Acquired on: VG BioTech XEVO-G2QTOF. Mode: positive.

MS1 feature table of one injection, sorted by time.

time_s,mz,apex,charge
440,91.504,1.9e2,-
440,169.980,1.7e2,-
440,507.219,4.2e2,1
440,284.168,1.5e2,-
441,500.298,1.4e2,-
441,228.265,1.6e2,-
441,163.035,1.5e2,-
441,195.991,1.4e2,-
441,113.018,2.6e2,-
441,469.267,2.1e2,-
441,149.932,1.6e2,-
441,90.506,3.3e2,-
441,186.983,2.4e2,-
441,165.982,1.8e2,-
442,514.312,6.0e2,-
442,188.959,2.7e2,-
442,469.256,2.6e2,-
442,199.169,2.1e2,-
442,190.954,1.8e2,-
442,114.015,1.3e2,-
444,285.611,4.6e2,-
444,455.278,2.2e2,-
444,143.069,1.8e2,-
444,223.987,1.6e2,-
444,295.230,1.5e2,-
444,275.182,1.4e2,-
444,284.613,6.1e2,-
444,437.260,5.7e2,-
444,534.346,5.3e2,-
445,417.247,2.8e2,-
445,285.617,2.3e2,-
445,451.239,2.0e2,-
445,285.184,2.0e2,-
445,437.277,2.0e2,-
445,90.501,1.3e2,-
445,488.293,3.0e2,-
445,294.195,2.4e2,-
445,253.218,1.5e2,-
446,265.158,4.3e2,-
446,516.329,3.8e2,-
446,163.041,2.2e2,-
446,487.271,1.3e2,-
447,509.240,2.5e2,-
447,488.301,4.4e2,1
447,169.081,2.0e2,-
448,131.532,1.4e2,-
448,149.927,1.3e2,-
448,197.152,1.3e2,-
448,169.976,2.1e2,-
448,509.233,2.1e2,-
448,1120.115,1.7e2,-
449,91.504,2.0e2,-
449,516.316,1.8e2,-
449,1004.295,1.7e2,-
450,153.127,2.5e2,-
450,148.059,1.5e2,-
450,387.185,3.2e2,-
450,432.235,1.3e2,-
450,169.977,2.7e2,-
452,111.520,3.0e2,-
452,454.263,2.5e2,-
452,251.202,1.9e2,-
452,509.228,1.7e2,-
452,1004.801,1.4e2,-
452,184.985,4.4e2,-
452,295.226,1.8e2,-
452,283.169,1.4e2,-
452,126.972,1.3e2,-
452,139.986,2.8e2,-
452,169.086,2.3e2,-
452,190.958,1.3e2,-
453,163.039,2.8e2,-
453,171.146,1.6e2,-
453,488.298,2.7e2,-
453,112.518,2.0e2,-
453,128.951,1.9e2,-
453,224.168,1.8e2,-
453,184.980,1.6e2,-
453,453.269,4.4e2,-
453,516.327,2.4e2,-
453,436.255,2.2e2,-
453,156.990,2.0e2,-
453,469.263,1.6e2,-
453,199.029,1.3e2,-
453,195.990,1.4e2,-
454,498.274,5.0e2,1
454,553.242,2.4e2,-
454,674.377,1.4e2,-
454,532.332,1.3e2,-
454,532.311,3.5e2,-
454,158.007,2.6e2,-
454,130.966,1.4e2,-
455,186.980,1.6e2,-
455,90.511,1.4e2,-
455,496.272,4.0e2,-
455,451.247,1.8e2,-
455,295.223,1.6e2,-
455,499.272,1.5e2,-
455,131.534,1.3e2,-
455,327.128,1.3e2,-
455,469.252,1.6e2,-
456,141.985,1.7e2,-
456,496.262,2.5e2,-
456,267.178,1.9e2,-
456,156.991,1.8e2,-
456,498.254,1.8e2,-
456,169.082,1.3e2,-
456,182.966,1.5e2,-
456,453.263,1.8e2,-
456,199.170,1.3e2,-
457,130.007,3.1e2,-
457,479.261,2.2e2,-
458,188.955,2.0e2,-
458,190.952,2.0e2,-
458,147.931,1.9e2,-
458,185.152,1.5e2,-
458,454.270,1.5e2,-
458,112.521,1.3e2,-
458,293.211,1.3e2,-
458,491.296,1.7e2,-
459,149.927,1.7e2,-
459,130.965,1.9e2,-
459,295.229,1.5e2,-
459,516.336,2.7e2,-
459,190.956,1.5e2,-
459,436.254,4.8e2,-
460,509.232,3.7e2,-
460,453.259,2.5e2,-
460,498.269,2.2e2,-
460,223.986,2.0e2,-
460,131.531,1.8e2,-
460,517.340,1.8e2,-
460,489.299,3.0e2,-
460,153.126,2.5e2,-
460,502.310,1.7e2,-
460,1005.051,1.4e2,-
460,532.307,1.3e2,-
460,184.986,4.3e2,-
460,169.091,1.9e2,-
460,532.328,1.8e2,-
462,110.020,3.2e2,-
462,516.341,3.0e2,-
462,158.006,2.2e2,-
462,453.272,2.5e2,-
462,251.205,1.3e2,-
462,91.506,2.2e2,-
462,149.930,1.9e2,-
462,169.976,1.7e2,-
462,311.197,1.5e2,-
462,139.987,4.3e2,-
462,251.198,1.9e2,-
462,451.247,1.8e2,-
462,472.682,1.3e2,-
462,195.995,1.3e2,-
463,172.171,3.7e2,-
463,128.950,1.8e2,-
463,90.509,1.6e2,-
463,186.980,1.5e2,-
463,172.166,2.8e2,-
463,512.197,2.5e2,-
463,509.229,1.6e2,-
463,1004.315,1.4e2,-
463,161.132,1.3e2,-
464,1000.564,2.3e2,-
464,158.957,2.2e2,-
464,148.059,1.7e2,-
464,1003.800,1.4e2,-
464,1004.075,1.4e2,2
464,90.503,1.4e2,-
464,223.991,1.3e2,-
464,511.191,4.4e2,-
464,1000.818,2.2e2,-
464,171.146,1.3e2,-
464,110.017,2.7e2,-
464,471.277,2.2e2,-
464,169.978,2.0e2,-
465,184.984,4.9e2,-
465,169.085,2.6e2,-
465,158.003,4.5e2,-
465,199.170,2.1e2,-
465,1003.571,1.8e2,-
465,195.991,1.4e2,-
465,1003.827,2.2e2,-
465,112.519,1.9e2,-
465,186.985,1.7e2,-
465,148.058,1.6e2,-
465,224.164,2.0e2,-
465,188.962,1.4e2,-
466,267.166,1.4e2,-
466,156.991,1.3e2,-
467,267.175,3.5e2,-
467,434.234,1.8e2,-
467,526.227,1.5e2,-
467,471.268,1.4e2,-
467,130.009,2.5e2,-
467,415.225,1.5e2,-
467,1003.556,1.5e2,-
468,281.245,2.2e2,-
468,274.604,1.4e2,-
468,1012.293,1.4e2,-
